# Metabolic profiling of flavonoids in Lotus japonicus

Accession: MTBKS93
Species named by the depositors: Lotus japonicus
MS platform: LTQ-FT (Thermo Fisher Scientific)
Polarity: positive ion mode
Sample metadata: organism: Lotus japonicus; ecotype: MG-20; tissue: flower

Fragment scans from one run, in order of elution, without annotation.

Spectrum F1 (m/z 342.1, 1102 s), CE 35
peak_list = {180.1: 100, 181.2: 6}

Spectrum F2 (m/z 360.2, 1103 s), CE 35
peak_list = {166.1: 7, 195.1: 100, 196.1: 5}

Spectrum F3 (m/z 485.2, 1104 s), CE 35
peak_list = {158.0: 100, 159.0: 5, 166.1: 5, 319.4: 5, 320.0: 14, 444.1: 5}

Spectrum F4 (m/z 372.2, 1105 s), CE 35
peak_list = {120.0: 21, 166.1: 100, 167.1: 6, 207.0: 11}

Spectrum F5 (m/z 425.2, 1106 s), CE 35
peak_list = {166.1: 100}

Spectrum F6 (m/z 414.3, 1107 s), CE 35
peak_list = {166.1: 23, 173.1: 7, 249.0: 100}

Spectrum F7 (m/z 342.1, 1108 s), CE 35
peak_list = {180.1: 100, 181.2: 9}

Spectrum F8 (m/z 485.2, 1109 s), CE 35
peak_list = {158.1: 100, 166.1: 5, 319.9: 19, 443.0: 5, 444.1: 7}

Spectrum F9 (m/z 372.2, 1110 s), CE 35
peak_list = {120.1: 19, 166.1: 100, 167.1: 7, 207.1: 10}

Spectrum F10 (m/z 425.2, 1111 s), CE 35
peak_list = {166.1: 100}

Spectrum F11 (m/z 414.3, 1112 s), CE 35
peak_list = {166.1: 24, 173.0: 6, 249.0: 100}

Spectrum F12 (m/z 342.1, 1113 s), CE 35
peak_list = {180.0: 100, 181.1: 7}

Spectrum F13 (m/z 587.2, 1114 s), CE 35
peak_list = {166.1: 100, 167.2: 14, 260.2: 29, 325.1: 12, 328.4: 16, 422.0: 37, 423.2: 11, 424.8: 8, 553.1: 7, 561.2: 8}

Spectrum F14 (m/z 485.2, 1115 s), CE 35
peak_list = {158.1: 100, 166.2: 5, 320.1: 14, 322.1: 4, 443.0: 5, 443.9: 7}

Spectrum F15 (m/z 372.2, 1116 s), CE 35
peak_list = {120.1: 19, 166.1: 100, 167.1: 5, 207.2: 10}

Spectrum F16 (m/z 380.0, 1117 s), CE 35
peak_list = {309.9: 14, 310.9: 41, 311.9: 100, 313.0: 11}

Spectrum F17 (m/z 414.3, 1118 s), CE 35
peak_list = {166.1: 22, 173.0: 7, 249.1: 100, 250.0: 4}

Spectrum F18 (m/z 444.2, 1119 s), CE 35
peak_list = {282.1: 100, 283.2: 8, 314.6: 5, 347.1: 26, 361.0: 11, 363.0: 30, 426.4: 5}

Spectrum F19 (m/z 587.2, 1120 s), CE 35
peak_list = {166.1: 100, 167.1: 19, 260.2: 28, 327.3: 26, 328.3: 14, 422.1: 44, 425.0: 14, 456.1: 19, 570.0: 16, 571.1: 42}

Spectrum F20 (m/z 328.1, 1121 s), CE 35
peak_list = {120.1: 7, 166.1: 100, 230.6: 9, 250.9: 6, 310.0: 19}

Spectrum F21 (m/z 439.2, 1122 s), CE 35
peak_list = {242.3: 5, 260.0: 100, 261.1: 5, 324.9: 15, 421.5: 16, 422.1: 84}

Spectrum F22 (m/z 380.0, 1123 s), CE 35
peak_list = {309.9: 14, 310.9: 39, 311.9: 100, 313.0: 10}

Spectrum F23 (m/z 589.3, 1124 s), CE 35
peak_list = {166.2: 13, 227.2: 5, 327.0: 14, 327.8: 100, 345.3: 7, 456.2: 16, 457.1: 5, 570.2: 20, 571.2: 46, 572.3: 11}

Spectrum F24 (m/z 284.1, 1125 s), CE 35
peak_list = {185.1: 45, 201.6: 25, 232.3: 25, 233.3: 65, 234.3: 53, 239.0: 70, 240.0: 38, 247.5: 23, 265.1: 45, 266.9: 100}

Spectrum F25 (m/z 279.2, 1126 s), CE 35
peak_list = {100.1: 7, 262.1: 100, 263.1: 8}

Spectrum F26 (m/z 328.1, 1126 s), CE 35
peak_list = {120.1: 6, 166.1: 100, 208.1: 6, 250.9: 8, 252.8: 4, 284.1: 5, 292.2: 5, 310.1: 24, 311.1: 5}

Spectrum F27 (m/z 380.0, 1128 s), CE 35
peak_list = {309.9: 27, 311.0: 40, 312.0: 100, 313.0: 12}

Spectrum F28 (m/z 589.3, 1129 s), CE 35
peak_list = {166.1: 5, 244.2: 8, 327.0: 8, 327.7: 100, 328.8: 10, 456.1: 16, 495.3: 6, 570.1: 19, 571.2: 38, 572.3: 12}

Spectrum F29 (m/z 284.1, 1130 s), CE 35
peak_list = {177.3: 22, 185.0: 75, 202.2: 37, 233.3: 79, 234.1: 82, 236.3: 20, 239.1: 75, 241.7: 31, 267.0: 100, 274.9: 29}

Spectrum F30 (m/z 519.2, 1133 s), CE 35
peak_list = {162.8: 10, 260.0: 100, 284.3: 6, 325.1: 33, 356.7: 13, 358.2: 7, 389.3: 17, 421.3: 36, 421.9: 61, 446.0: 9}
